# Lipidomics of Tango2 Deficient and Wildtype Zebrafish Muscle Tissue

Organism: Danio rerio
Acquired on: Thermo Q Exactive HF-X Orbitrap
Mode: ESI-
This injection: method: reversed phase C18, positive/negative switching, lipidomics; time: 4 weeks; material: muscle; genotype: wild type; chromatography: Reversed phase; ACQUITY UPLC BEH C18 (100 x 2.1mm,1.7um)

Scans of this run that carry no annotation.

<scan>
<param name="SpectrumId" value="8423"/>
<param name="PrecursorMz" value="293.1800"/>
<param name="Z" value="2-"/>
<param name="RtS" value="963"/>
<mz_values>293.180 273.049 272.996 264.988 252.986 244.983 233.004 193.159 178.992 126.170 96.959 92.995 60.941</mz_values>
<intensity_values>1.000 0.012 0.040 0.013 0.045 0.012 0.018 0.016 0.011 0.010 0.479 0.014 0.028</intensity_values>
</scan>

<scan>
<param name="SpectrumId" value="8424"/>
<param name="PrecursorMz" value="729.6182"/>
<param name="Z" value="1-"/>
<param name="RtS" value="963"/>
<mz_values>722.412 342.142 283.265 243.019 92.094 59.091</mz_values>
<intensity_values>1.000 0.839 0.869 0.877 0.815 0.951</intensity_values>
</scan>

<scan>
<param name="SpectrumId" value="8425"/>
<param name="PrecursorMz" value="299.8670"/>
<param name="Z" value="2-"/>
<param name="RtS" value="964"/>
<mz_values>299.866 273.425 263.890 262.882 261.893 260.885 248.892 248.866 246.870 242.919 228.900 221.842 219.845 217.403 217.377 187.942 175.943 115.921 112.985 99.925 68.995 60.651</mz_values>
<intensity_values>0.040 0.025 1.000 0.225 0.459 0.111 0.024 0.214 0.110 0.054 0.036 0.411 0.196 0.059 0.059 0.067 0.021 0.022 0.190 0.020 0.073 0.034</intensity_values>
</scan>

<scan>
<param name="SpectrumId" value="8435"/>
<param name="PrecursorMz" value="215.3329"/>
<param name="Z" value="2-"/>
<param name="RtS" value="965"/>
<mz_values>197.119 195.006 194.987 182.859 175.000 170.870 166.992 159.042 157.862 153.128 149.001 128.995 126.880 125.872 116.995 60.941</mz_values>
<intensity_values>0.023 0.043 0.192 0.222 0.026 0.042 0.143 0.062 0.269 0.029 0.024 0.052 0.059 1.000 0.028 0.053</intensity_values>
</scan>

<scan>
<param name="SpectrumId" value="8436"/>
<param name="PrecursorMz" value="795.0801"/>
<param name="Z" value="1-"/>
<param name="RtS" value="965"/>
<mz_values>795.079 704.798 704.669 449.034 407.098 208.003 199.763 171.931 80.919 60.944</mz_values>
<intensity_values>1.000 0.771 0.490 0.377 0.429 0.316 0.385 0.316 0.324 0.879</intensity_values>
</scan>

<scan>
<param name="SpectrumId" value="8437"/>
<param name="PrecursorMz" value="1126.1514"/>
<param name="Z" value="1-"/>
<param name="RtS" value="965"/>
<mz_values>1126.146 704.787 550.782 531.130 301.715 257.810</mz_values>
<intensity_values>1.000 0.888 0.394 0.406 0.729 0.399</intensity_values>
</scan>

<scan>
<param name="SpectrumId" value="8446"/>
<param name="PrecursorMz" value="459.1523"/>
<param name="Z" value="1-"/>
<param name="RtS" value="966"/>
<mz_values>459.152 419.000 245.091 218.975</mz_values>
<intensity_values>0.271 0.021 1.000 0.059</intensity_values>
</scan>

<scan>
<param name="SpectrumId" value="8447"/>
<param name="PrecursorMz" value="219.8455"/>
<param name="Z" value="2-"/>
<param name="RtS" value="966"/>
<mz_values>219.845 202.887 201.879 201.835 187.888 184.876 161.857 160.842 159.894 158.885 143.898 129.867</mz_values>
<intensity_values>1.000 0.016 0.010 0.025 0.009 0.011 0.006 0.184 0.022 0.009 0.014 0.025</intensity_values>
</scan>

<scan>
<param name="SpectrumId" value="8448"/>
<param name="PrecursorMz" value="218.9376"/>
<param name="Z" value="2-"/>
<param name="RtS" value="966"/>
<mz_values>216.414 202.887 201.835 198.999 198.982 190.992 179.009 178.993 175.038 174.990 170.988 160.842 158.893 154.993 132.990 129.867 69.165 61.988 60.716</mz_values>
<intensity_values>0.767 0.091 0.185 0.446 0.536 0.177 0.075 0.415 0.159 0.768 0.323 1.000 0.137 0.104 0.159 0.141 0.074 0.152 0.195</intensity_values>
</scan>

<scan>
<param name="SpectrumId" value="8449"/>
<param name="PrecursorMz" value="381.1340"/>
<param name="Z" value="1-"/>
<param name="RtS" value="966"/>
<mz_values>381.134 360.997 340.979 320.997 290.985 240.065 208.075 171.153 154.053 126.083 96.959</mz_values>
<intensity_values>1.000 0.078 0.145 0.083 0.029 0.112 0.157 0.025 0.117 0.021 0.043</intensity_values>
</scan>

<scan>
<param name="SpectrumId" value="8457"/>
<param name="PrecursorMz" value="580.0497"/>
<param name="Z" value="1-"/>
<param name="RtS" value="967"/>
<mz_values>580.050 560.040 559.036 540.032 491.046 367.037 215.269 215.241 215.215 215.184 215.147 215.121 148.059 65.037 60.942 60.939 60.892</mz_values>
<intensity_values>1.000 0.017 0.020 0.008 0.019 0.077 0.007 0.010 0.012 0.043 0.028 0.010 0.006 0.006 0.009 0.008 0.006</intensity_values>
</scan>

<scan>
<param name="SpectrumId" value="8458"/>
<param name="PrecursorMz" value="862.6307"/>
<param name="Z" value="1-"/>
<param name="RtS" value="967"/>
<mz_values>219.121 219.097 213.015 68.908</mz_values>
<intensity_values>0.700 0.843 1.000 0.295</intensity_values>
</scan>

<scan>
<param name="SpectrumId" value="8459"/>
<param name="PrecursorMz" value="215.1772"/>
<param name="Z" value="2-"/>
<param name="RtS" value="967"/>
<mz_values>219.097 219.067 201.866 197.118 195.006 194.987 187.000 182.859 170.870 167.008 166.992 159.042 157.863 153.128 128.995 127.870 126.880 125.872 116.995 106.648 60.940</mz_values>
<intensity_values>0.051 0.030 0.027 0.068 0.062 0.301 0.028 0.270 0.047 0.032 0.185 0.045 0.278 0.052 0.073 0.033 0.059 1.000 0.080 0.022 0.040</intensity_values>
</scan>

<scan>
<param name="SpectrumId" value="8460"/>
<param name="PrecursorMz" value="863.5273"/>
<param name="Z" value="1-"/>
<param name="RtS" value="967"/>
<mz_values>726.834 412.044 243.855 219.110 213.015</mz_values>
<intensity_values>0.234 0.217 0.215 1.000 0.768</intensity_values>
</scan>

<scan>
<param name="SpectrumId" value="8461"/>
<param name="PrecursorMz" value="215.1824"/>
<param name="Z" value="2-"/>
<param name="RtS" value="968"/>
<mz_values>219.084 197.118 195.006 194.987 182.860 171.101 170.870 167.008 166.992 164.996 159.042 157.863 153.129 147.006 128.995 127.869 126.880 125.872 122.893 117.020 116.995 61.686</mz_values>
<intensity_values>0.064 0.036 0.056 0.249 0.248 0.024 0.041 0.027 0.168 0.024 0.057 0.237 0.034 0.028 0.091 0.023 0.077 1.000 0.040 0.025 0.028 0.025</intensity_values>
</scan>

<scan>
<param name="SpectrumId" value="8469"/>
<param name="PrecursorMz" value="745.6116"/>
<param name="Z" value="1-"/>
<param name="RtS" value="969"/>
<mz_values>389.163 365.308 221.920 218.933</mz_values>
<intensity_values>0.209 0.222 0.192 1.000</intensity_values>
</scan>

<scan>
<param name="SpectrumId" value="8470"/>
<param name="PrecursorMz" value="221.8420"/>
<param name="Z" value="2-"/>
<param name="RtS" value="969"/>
<mz_values>239.855 221.842 215.283 215.257 204.883 203.832 200.996 186.873 184.875 177.913 176.905 176.836 162.839 161.893 154.993 132.915 127.869 121.028 118.899 115.919 99.925 60.870</mz_values>
<intensity_values>0.007 1.000 0.048 0.026 0.011 0.025 0.007 0.009 0.007 0.008 0.010 0.043 0.212 0.015 0.011 0.006 0.006 0.019 0.012 0.008 0.010 0.013</intensity_values>
</scan>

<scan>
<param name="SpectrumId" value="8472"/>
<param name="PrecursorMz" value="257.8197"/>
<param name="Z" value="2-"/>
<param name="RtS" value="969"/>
<mz_values>257.820 221.842 219.845 217.017</mz_values>
<intensity_values>0.020 1.000 0.438 0.039</intensity_values>
</scan>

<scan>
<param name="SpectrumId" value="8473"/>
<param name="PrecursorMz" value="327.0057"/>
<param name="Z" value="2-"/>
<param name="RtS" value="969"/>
<mz_values>327.005 307.001 286.992 278.986 266.986 265.253 247.000 217.015 199.851 177.165 145.145 139.415 77.915 60.670 50.573</mz_values>
<intensity_values>1.000 0.281 0.113 0.026 0.025 0.022 0.041 0.144 0.031 0.015 0.017 0.016 0.015 0.028 0.014</intensity_values>
</scan>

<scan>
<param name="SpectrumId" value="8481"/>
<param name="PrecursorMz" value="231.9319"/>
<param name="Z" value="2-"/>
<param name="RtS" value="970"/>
<mz_values>218.924 187.942 186.934 175.941 159.860 157.931 147.946 144.923 143.951 142.944 141.936 129.936 128.928 128.878 127.870 116.928 115.920 113.941 100.933 99.925 85.946 84.938</mz_values>
<intensity_values>0.104 0.595 0.459 1.000 0.108 0.104 0.155 0.253 0.447 0.281 0.052 0.328 0.064 0.052 0.299 0.478 0.590 0.095 0.427 0.858 0.068 0.195</intensity_values>
</scan>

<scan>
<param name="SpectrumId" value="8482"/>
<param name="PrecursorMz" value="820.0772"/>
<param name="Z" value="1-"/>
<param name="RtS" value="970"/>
<mz_values>820.069 701.812 542.901 340.753 301.708 68.012 60.943 60.940</mz_values>
<intensity_values>1.000 0.192 0.155 0.164 0.354 0.146 0.243 0.201</intensity_values>
</scan>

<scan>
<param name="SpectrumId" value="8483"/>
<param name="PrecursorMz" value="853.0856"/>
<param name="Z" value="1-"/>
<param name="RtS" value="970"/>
<mz_values>853.086 740.198 701.601 698.123 569.890 213.014 60.942</mz_values>
<intensity_values>1.000 0.168 0.212 0.169 0.137 0.147 0.321</intensity_values>
</scan>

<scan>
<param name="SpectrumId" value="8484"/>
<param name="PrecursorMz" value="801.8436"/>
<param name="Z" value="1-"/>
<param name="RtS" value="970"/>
<mz_values>801.840 598.469 459.704 219.013 93.997 88.877 69.893 63.058 56.932</mz_values>
<intensity_values>1.000 0.322 0.244 0.891 0.270 0.287 0.263 0.250 0.257</intensity_values>
</scan>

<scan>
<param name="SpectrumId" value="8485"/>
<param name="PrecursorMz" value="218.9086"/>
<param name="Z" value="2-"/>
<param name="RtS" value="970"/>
<mz_values>202.887 201.835 198.999 198.982 190.993 187.888 184.876 178.992 175.038 174.990 170.988 160.842 159.894 158.893 157.885 154.993 142.897 132.990 129.867 110.910 61.987 60.587</mz_values>
<intensity_values>0.088 0.137 0.429 0.421 0.188 0.097 0.083 0.360 0.204 0.873 0.300 1.000 0.147 0.233 0.102 0.105 0.111 0.168 0.168 0.086 0.091 0.088</intensity_values>
</scan>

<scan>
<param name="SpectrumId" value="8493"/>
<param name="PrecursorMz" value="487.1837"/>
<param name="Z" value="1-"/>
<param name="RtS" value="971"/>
<mz_values>487.183 446.997 295.104 259.107 215.083 215.071 215.045 187.940 173.058 85.040 73.040 60.944</mz_values>
<intensity_values>0.603 0.036 0.033 1.000 0.030 0.082 0.335 0.034 0.109 0.062 0.670 0.067</intensity_values>
</scan>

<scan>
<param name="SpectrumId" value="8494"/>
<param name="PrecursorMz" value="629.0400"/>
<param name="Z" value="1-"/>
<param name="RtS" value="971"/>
<mz_values>629.039 609.031 501.018 219.102 219.078</mz_values>
<intensity_values>1.000 0.023 0.018 0.056 0.028</intensity_values>
</scan>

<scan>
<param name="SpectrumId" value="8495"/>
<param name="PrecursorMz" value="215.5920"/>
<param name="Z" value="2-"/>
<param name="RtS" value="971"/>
<mz_values>219.114 219.088 195.006 194.987 182.860 170.870 166.992 159.043 157.863 153.129 128.996 126.880 125.872 60.586</mz_values>
<intensity_values>0.030 0.039 0.032 0.099 0.044 0.038 0.072 0.034 0.271 0.029 0.029 0.070 1.000 0.022</intensity_values>
</scan>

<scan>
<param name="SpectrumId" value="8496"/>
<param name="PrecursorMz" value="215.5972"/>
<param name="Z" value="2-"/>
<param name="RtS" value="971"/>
<mz_values>197.118 195.006 194.987 182.860 170.871 166.993 164.994 159.042 157.863 128.995 126.880 125.872 122.894 116.995 60.944 60.941 59.438 56.163</mz_values>
<intensity_values>0.027 0.050 0.122 0.069 0.048 0.080 0.021 0.025 0.230 0.042 0.071 1.000 0.025 0.029 0.048 0.041 0.021 0.021</intensity_values>
</scan>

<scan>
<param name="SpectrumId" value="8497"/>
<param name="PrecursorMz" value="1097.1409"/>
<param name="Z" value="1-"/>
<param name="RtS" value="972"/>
<mz_values>1097.150 704.234 672.853 168.951 88.878</mz_values>
<intensity_values>1.000 0.300 0.169 0.180 0.151</intensity_values>
</scan>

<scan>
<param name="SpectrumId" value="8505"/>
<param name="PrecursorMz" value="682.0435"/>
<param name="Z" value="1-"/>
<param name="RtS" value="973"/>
<mz_values>682.041 650.053 453.034 229.009 213.014 143.010 125.139 96.049 92.995</mz_values>
<intensity_values>0.487 0.087 1.000 0.049 0.296 0.205 0.030 0.030 0.049</intensity_values>
</scan>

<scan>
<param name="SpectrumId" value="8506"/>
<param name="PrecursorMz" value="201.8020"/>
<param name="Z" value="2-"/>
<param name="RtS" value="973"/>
<mz_values>219.845 201.802 166.833 164.836 159.893 158.892 141.867</mz_values>
<intensity_values>0.029 0.849 0.316 1.000 0.383 0.020 0.020</intensity_values>
</scan>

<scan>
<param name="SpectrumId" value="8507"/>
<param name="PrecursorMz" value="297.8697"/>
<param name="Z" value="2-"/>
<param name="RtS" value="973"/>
<mz_values>301.658 297.869 261.893 260.885 246.869 242.919 228.903 219.846 210.892 134.894 125.873</mz_values>
<intensity_values>0.037 0.025 1.000 0.265 0.196 0.044 0.044 0.420 0.021 0.038 0.025</intensity_values>
</scan>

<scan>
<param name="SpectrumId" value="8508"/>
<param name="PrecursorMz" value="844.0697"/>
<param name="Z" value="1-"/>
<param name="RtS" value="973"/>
<mz_values>701.885 554.765 186.955 60.941</mz_values>
<intensity_values>0.538 0.396 0.330 1.000</intensity_values>
</scan>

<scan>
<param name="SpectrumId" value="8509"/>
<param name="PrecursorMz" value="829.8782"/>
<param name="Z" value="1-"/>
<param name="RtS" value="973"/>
<mz_values>829.873 726.850 701.859 369.351 301.708 229.197 179.929 61.893 60.938</mz_values>
<intensity_values>1.000 0.208 0.452 0.181 0.499 0.191 0.202 0.224 0.492</intensity_values>
</scan>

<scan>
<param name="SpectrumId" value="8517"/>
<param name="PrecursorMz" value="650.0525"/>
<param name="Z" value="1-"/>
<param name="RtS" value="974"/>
<mz_values>650.051 436.023 435.025 368.024 347.008 328.011 213.014 174.010 127.107 89.096</mz_values>
<intensity_values>1.000 0.082 0.101 0.035 0.030 0.032 0.205 0.032 0.031 0.029</intensity_values>
</scan>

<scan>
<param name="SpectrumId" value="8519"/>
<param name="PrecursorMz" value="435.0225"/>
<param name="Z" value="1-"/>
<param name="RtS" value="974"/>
<mz_values>435.023 415.023 395.001 374.989 367.020 347.014 327.006 60.950 60.947</mz_values>
<intensity_values>1.000 0.026 0.010 0.011 0.007 0.022 0.028 0.007 0.007</intensity_values>
</scan>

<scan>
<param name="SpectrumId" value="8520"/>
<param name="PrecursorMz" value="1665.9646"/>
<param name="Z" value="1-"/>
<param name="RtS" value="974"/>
<mz_values>1505.962 701.655 701.529 567.202 197.527</mz_values>
<intensity_values>0.927 1.000 0.730 0.779 0.722</intensity_values>
</scan>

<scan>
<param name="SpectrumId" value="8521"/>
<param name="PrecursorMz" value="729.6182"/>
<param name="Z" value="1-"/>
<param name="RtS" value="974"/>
<mz_values>701.469 609.622 197.000 60.936</mz_values>
<intensity_values>0.628 0.574 0.549 1.000</intensity_values>
</scan>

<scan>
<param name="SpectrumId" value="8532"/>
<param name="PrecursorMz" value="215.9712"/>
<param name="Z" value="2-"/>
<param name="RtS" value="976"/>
<mz_values>192.505 186.235 184.860 180.541 172.993 170.871 157.863 156.894 126.881 125.872 125.290 115.921 75.551 73.948 71.267 61.988 60.950 60.946</mz_values>
<intensity_values>0.022 0.028 0.029 0.021 0.084 0.055 0.297 0.044 0.077 1.000 0.024 0.027 0.022 0.021 0.021 0.038 0.027 0.061</intensity_values>
</scan>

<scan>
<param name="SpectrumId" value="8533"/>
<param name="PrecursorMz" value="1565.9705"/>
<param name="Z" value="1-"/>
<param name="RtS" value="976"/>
<mz_values>848.554 710.800 710.657 227.083 201.743 148.471 139.332</mz_values>
<intensity_values>0.476 0.950 1.000 0.446 0.473 0.432 0.373</intensity_values>
</scan>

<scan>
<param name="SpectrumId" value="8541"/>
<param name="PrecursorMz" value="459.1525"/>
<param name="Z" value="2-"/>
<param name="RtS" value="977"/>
<mz_values>459.152 398.999 301.705 245.091 215.355 60.851</mz_values>
<intensity_values>0.319 0.022 0.027 1.000 0.184 0.031</intensity_values>
</scan>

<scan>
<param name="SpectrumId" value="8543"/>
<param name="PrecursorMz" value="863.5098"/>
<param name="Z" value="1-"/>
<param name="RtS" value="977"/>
<mz_values>322.134 219.028 219.002 213.014 187.048</mz_values>
<intensity_values>0.343 0.689 1.000 0.897 0.334</intensity_values>
</scan>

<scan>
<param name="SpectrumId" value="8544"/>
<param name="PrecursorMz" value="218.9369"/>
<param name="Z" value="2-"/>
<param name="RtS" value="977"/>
<mz_values>202.888 201.834 199.000 198.982 190.993 178.992 175.038 174.989 172.883 170.987 160.842 159.893 158.893 157.885 154.992 152.996 143.898 142.897 132.990 129.866 61.987 60.591</mz_values>
<intensity_values>0.079 0.153 0.390 0.323 0.105 0.287 0.105 0.611 0.077 0.264 1.000 0.112 0.136 0.093 0.124 0.080 0.080 0.109 0.130 0.105 0.073 0.097</intensity_values>
</scan>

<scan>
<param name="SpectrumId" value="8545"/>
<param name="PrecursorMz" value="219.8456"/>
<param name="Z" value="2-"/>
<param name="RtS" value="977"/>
<mz_values>219.845 202.887 201.879 201.835 187.888 184.876 161.856 160.892 160.842 159.894 158.885 143.898 129.867 125.873 60.589</mz_values>
<intensity_values>1.000 0.015 0.011 0.024 0.010 0.013 0.006 0.006 0.232 0.027 0.014 0.015 0.027 0.006 0.006</intensity_values>
</scan>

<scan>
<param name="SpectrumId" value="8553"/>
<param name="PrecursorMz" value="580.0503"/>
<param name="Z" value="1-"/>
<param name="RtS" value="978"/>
<mz_values>580.050 560.043 559.036 491.050 367.035 308.185 218.187 218.161 108.061 89.970 83.075</mz_values>
<intensity_values>1.000 0.020 0.018 0.015 0.090 0.008 0.010 0.031 0.008 0.006 0.007</intensity_values>
</scan>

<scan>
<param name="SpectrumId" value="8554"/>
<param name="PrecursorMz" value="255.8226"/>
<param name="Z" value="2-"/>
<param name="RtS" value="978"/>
<mz_values>219.845 217.850 201.835</mz_values>
<intensity_values>1.000 0.021 0.021</intensity_values>
</scan>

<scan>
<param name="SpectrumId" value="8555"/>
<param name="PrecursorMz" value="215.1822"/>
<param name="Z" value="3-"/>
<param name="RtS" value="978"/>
<mz_values>586.116 286.498 219.110 198.125 197.118 195.006 194.987 186.897 182.859 175.001 170.870 167.009 166.992 159.041 157.863 153.128 128.995 127.869 126.881 125.872 122.893 65.525</mz_values>
<intensity_values>0.022 0.025 0.099 0.024 0.040 0.055 0.248 0.025 0.284 0.028 0.038 0.034 0.110 0.024 0.267 0.027 0.032 0.033 0.030 1.000 0.033 0.022</intensity_values>
</scan>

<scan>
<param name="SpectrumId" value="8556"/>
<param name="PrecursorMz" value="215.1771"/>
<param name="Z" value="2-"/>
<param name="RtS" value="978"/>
<mz_values>195.006 194.988 182.860 175.002 170.871 167.007 166.992 159.042 157.863 153.128 128.995 126.881 125.872 122.894 116.995 78.918 69.039 64.093 60.942 60.939</mz_values>
<intensity_values>0.068 0.309 0.246 0.034 0.058 0.032 0.192 0.074 0.292 0.061 0.083 0.066 1.000 0.033 0.040 0.035 0.028 0.031 0.058 0.037</intensity_values>
</scan>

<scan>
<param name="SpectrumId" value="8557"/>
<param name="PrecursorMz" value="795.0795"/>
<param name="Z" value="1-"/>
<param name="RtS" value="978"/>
<mz_values>795.079 701.773 484.089 333.671 319.254 125.861 83.064 78.086 69.902 60.938</mz_values>
<intensity_values>1.000 0.309 0.190 0.187 0.179 0.188 0.181 0.166 0.203 0.433</intensity_values>
</scan>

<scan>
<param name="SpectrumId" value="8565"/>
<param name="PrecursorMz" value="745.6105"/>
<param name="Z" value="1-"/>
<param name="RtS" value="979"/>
<mz_values>494.653 301.704 281.251 246.851 215.262 75.881 75.875 72.100</mz_values>
<intensity_values>0.208 0.447 0.208 0.204 1.000 0.177 0.213 0.206</intensity_values>
</scan>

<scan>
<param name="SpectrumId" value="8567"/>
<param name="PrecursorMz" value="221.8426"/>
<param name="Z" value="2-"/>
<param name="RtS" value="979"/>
<mz_values>221.843 219.847 204.884 203.832 177.034 176.904 176.837 162.839 161.894 160.885 154.992 147.902 145.898 141.868 134.893 132.914 127.870 121.029 118.899 115.920 99.925 60.947</mz_values>
<intensity_values>1.000 0.010 0.015 0.017 0.010 0.011 0.055 0.304 0.029 0.009 0.015 0.015 0.019 0.008 0.008 0.007 0.010 0.022 0.014 0.009 0.016 0.014</intensity_values>
</scan>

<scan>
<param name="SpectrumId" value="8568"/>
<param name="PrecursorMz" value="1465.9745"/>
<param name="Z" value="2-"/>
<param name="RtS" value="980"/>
<mz_values>1360.388 601.064 301.654 265.713 216.424 216.397</mz_values>
<intensity_values>0.157 0.149 0.208 0.144 1.000 0.371</intensity_values>
</scan>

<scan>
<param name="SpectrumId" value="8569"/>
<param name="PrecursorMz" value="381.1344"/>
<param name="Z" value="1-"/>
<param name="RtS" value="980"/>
<mz_values>381.134 360.990 340.982 300.990 272.997 240.065 209.002 208.075 154.053 112.003 96.959 88.937 70.970</mz_values>
<intensity_values>1.000 0.105 0.163 0.053 0.027 0.087 0.020 0.104 0.125 0.020 0.044 0.020 0.020</intensity_values>
</scan>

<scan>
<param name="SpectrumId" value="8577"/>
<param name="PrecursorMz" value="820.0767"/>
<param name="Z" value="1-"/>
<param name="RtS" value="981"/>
<mz_values>820.078 702.480 702.363 286.702 60.943 60.940</mz_values>
<intensity_values>1.000 0.166 0.155 0.106 0.237 0.120</intensity_values>
</scan>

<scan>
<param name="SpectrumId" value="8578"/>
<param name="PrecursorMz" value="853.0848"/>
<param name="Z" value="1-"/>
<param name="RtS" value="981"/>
<mz_values>853.086 334.341 215.089 213.015 163.927 91.110</mz_values>
<intensity_values>1.000 0.246 0.264 0.327 0.229 0.226</intensity_values>
</scan>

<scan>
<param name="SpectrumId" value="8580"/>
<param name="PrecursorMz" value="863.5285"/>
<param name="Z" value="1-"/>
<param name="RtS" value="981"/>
<mz_values>741.743 367.022 301.695 221.857 220.149 218.131 218.106 213.014 172.174 121.034 63.044</mz_values>
<intensity_values>0.271 0.245 0.321 0.228 0.224 1.000 0.579 0.524 0.229 0.240 0.242</intensity_values>
</scan>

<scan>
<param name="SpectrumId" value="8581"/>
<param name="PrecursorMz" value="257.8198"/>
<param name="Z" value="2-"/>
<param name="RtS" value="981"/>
<mz_values>257.819 221.842 219.846 218.119</mz_values>
<intensity_values>0.028 1.000 0.472 0.028</intensity_values>
</scan>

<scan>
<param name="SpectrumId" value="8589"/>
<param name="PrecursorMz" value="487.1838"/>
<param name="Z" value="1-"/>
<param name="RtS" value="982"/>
<mz_values>487.183 448.088 426.983 399.426 301.120 259.107 215.053 185.943 178.909 173.058 136.075 110.063 85.040 76.981 73.040 61.929 60.947 60.943 59.001</mz_values>
<intensity_values>0.616 0.028 0.039 0.031 0.030 1.000 0.464 0.026 0.031 0.069 0.028 0.027 0.057 0.031 0.690 0.029 0.040 0.061 0.030</intensity_values>
</scan>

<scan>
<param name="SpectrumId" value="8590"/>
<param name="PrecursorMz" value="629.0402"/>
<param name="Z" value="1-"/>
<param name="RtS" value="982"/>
<mz_values>629.039 452.026 219.089 176.069 147.142</mz_values>
<intensity_values>1.000 0.017 0.053 0.013 0.015</intensity_values>
</scan>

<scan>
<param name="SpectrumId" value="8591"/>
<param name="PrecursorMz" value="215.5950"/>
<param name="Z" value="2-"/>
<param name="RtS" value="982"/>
<mz_values>219.100 197.119 195.007 194.988 182.861 170.871 166.993 159.043 157.862 128.995 126.881 125.872 122.893 60.586</mz_values>
<intensity_values>0.073 0.024 0.026 0.091 0.055 0.035 0.065 0.032 0.260 0.032 0.054 1.000 0.021 0.024</intensity_values>
</scan>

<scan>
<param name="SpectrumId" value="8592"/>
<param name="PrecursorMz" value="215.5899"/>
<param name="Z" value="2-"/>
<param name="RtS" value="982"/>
<mz_values>218.054 218.028 195.990 195.006 194.988 182.859 171.102 170.871 166.993 159.043 157.863 153.128 146.534 126.880 125.872 122.894 116.995 112.231 94.063 61.987 60.623</mz_values>
<intensity_values>0.077 0.046 0.026 0.039 0.123 0.073 0.021 0.049 0.072 0.046 0.304 0.036 0.021 0.108 1.000 0.022 0.022 0.022 0.022 0.024 0.027</intensity_values>
</scan>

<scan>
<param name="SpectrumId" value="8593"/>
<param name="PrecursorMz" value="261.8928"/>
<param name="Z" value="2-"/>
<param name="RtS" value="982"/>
<mz_values>261.893 246.869 243.810 242.919 228.903 225.837 225.799 224.908 223.839 220.854 219.845 218.033 210.892 202.887 188.373 184.876 162.839 160.842 153.868 99.925 60.620 56.733</mz_values>
<intensity_values>0.526 0.379 0.115 0.178 0.234 0.033 0.119 0.082 0.257 0.081 1.000 0.116 0.110 0.072 0.022 0.059 0.054 0.926 0.143 0.144 0.037 0.022</intensity_values>
</scan>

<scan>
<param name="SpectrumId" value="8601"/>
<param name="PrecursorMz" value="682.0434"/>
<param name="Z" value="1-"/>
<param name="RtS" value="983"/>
<mz_values>682.044 650.052 453.034 301.700 239.011 229.010 213.015 143.011 90.068</mz_values>
<intensity_values>0.579 0.092 1.000 0.036 0.033 0.044 0.303 0.175 0.028</intensity_values>
</scan>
